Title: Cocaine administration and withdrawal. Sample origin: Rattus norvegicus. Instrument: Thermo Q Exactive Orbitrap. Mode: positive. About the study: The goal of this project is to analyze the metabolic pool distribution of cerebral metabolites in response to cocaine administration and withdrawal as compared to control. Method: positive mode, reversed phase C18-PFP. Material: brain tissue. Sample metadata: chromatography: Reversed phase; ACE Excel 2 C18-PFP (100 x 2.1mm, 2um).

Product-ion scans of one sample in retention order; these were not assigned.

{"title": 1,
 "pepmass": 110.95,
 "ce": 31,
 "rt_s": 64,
 "data": [[55.07, 8], [65.56, 3], [67.19, 20], [68.19, 13], [69.20, 71], [73.30, 3], [82.29, 26], [83.14, 90], [91.13, 7], [91.88, 3], [93.12, 100], [94.00, 17], [97.84, 7], [111.00, 13]]}

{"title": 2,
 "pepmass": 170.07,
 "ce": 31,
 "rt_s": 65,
 "data": [[124.08, 100], [153.00, 23]]}

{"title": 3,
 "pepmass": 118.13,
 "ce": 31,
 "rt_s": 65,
 "data": [[72.11, 100], [100.01, 3]]}

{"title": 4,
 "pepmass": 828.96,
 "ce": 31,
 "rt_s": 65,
 "data": [[289.10, 10], [323.79, 3], [324.83, 35], [342.78, 5], [486.21, 21], [486.81, 100], [504.64, 6], [648.47, 24], [649.22, 3], [657.98, 4], [666.65, 22], [694.61, 5], [767.80, 2], [799.25, 9], [809.26, 23], [810.71, 91]]}

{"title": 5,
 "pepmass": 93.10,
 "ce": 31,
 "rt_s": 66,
 "data": [[57.18, 12], [75.08, 100]]}

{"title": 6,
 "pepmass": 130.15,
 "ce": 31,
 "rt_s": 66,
 "data": [[84.12, 100]]}

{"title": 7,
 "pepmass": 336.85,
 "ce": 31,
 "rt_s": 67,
 "data": [[169.17, 100]]}

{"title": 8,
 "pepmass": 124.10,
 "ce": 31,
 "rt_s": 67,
 "data": [[68.24, 1], [80.24, 2], [81.10, 4], [82.11, 1], [83.10, 1], [95.18, 3], [106.19, 3], [124.06, 100]]}

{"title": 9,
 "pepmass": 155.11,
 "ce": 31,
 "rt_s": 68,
 "data": [[107.06, 8], [108.15, 31], [109.09, 28], [136.14, 8], [137.10, 100], [138.05, 88]]}

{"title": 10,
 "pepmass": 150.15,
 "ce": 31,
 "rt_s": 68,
 "data": [[104.08, 31], [133.06, 100], [134.07, 2]]}

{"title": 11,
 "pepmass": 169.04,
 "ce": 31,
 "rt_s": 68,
 "data": [[125.99, 5], [141.05, 100], [142.11, 5], [151.11, 9], [152.04, 26], [153.13, 2]]}

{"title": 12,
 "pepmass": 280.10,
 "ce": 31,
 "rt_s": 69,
 "data": [[262.11, 100]]}

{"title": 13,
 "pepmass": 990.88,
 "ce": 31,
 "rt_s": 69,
 "data": [[324.84, 18], [486.68, 33], [648.26, 100], [649.16, 23], [766.48, 22], [767.17, 25], [794.24, 46], [810.87, 20], [821.40, 67], [963.51, 70], [973.66, 29]]}

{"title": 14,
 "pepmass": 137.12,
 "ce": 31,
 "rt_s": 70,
 "data": [[64.16, 3], [65.22, 5], [73.12, 1], [81.08, 9], [89.13, 1], [90.23, 4], [90.98, 5], [93.07, 1], [94.13, 4], [95.23, 2], [107.42, 3], [108.11, 2], [109.04, 4], [110.18, 3], [119.02, 54], [120.08, 2], [137.08, 100]]}

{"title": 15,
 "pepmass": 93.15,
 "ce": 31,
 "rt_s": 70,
 "data": [[57.08, 12], [75.04, 100]]}

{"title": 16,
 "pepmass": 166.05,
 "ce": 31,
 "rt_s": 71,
 "data": [[131.07, 2], [148.95, 100]]}

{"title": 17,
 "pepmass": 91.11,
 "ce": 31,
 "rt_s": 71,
 "data": [[58.98, 52], [61.28, 93], [62.79, 47], [72.43, 100], [73.04, 37]]}

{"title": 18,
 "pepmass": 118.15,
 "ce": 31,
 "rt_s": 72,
 "data": [[72.13, 100]]}

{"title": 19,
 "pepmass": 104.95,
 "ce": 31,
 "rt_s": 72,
 "data": [[58.16, 12], [62.08, 33], [73.08, 100], [76.24, 6], [86.15, 39], [87.13, 13], [89.04, 73]]}

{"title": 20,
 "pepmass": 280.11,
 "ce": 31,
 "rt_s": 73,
 "data": [[262.09, 100]]}

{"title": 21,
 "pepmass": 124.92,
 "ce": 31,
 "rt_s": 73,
 "data": [[57.02, 2], [67.16, 3], [68.13, 5], [69.09, 11], [79.15, 8], [81.14, 20], [82.16, 6], [83.13, 7], [93.08, 2], [95.08, 2], [96.31, 10], [97.08, 28], [105.99, 7], [107.16, 100], [108.18, 5], [125.06, 5]]}

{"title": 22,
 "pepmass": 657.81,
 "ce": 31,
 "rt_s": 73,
 "data": [[217.16, 19], [288.48, 25], [328.42, 24], [398.94, 74], [400.15, 75], [453.98, 36], [485.48, 19], [494.30, 23], [585.85, 73], [606.45, 100], [612.60, 75], [639.40, 26]]}

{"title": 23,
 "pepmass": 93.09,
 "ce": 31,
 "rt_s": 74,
 "data": [[57.16, 11], [75.05, 100]]}

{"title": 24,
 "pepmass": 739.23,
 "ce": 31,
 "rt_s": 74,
 "data": [[349.28, 15], [381.37, 12], [416.05, 60], [491.40, 35], [538.94, 11], [576.27, 49], [578.23, 15], [629.53, 22], [649.28, 35], [699.93, 37], [702.25, 100], [721.32, 11]]}

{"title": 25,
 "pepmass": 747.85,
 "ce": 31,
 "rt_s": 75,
 "data": [[324.90, 53], [364.32, 29], [525.92, 46], [585.38, 43], [648.89, 92], [654.98, 84], [666.39, 100], [667.31, 45], [675.34, 67], [704.54, 50], [717.66, 51], [728.39, 22], [729.13, 66], [730.60, 29]]}

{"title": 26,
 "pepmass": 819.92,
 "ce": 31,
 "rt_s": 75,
 "data": [[289.32, 9], [408.63, 11], [410.96, 30], [425.22, 10], [565.99, 51], [646.27, 24], [647.47, 100], [658.94, 11], [666.59, 9], [677.44, 42], [698.09, 13], [725.30, 8], [728.10, 50], [728.78, 16], [737.45, 44], [738.39, 48], [739.45, 39], [783.63, 9]]}

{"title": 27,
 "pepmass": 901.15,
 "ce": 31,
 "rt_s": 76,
 "data": [[354.16, 59], [449.70, 71], [486.82, 35], [530.46, 82], [531.66, 100], [648.43, 43], [729.10, 48], [750.76, 41], [770.13, 25], [798.55, 66], [810.57, 30], [815.17, 77], [837.49, 70], [851.25, 76]]}

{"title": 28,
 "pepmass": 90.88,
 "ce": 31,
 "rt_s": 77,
 "data": [[59.14, 13], [61.56, 14], [62.20, 27], [72.09, 100], [73.09, 60]]}

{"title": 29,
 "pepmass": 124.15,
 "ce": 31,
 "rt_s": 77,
 "data": [[107.06, 100]]}

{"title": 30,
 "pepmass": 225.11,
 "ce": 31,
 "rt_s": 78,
 "data": [[208.04, 100]]}
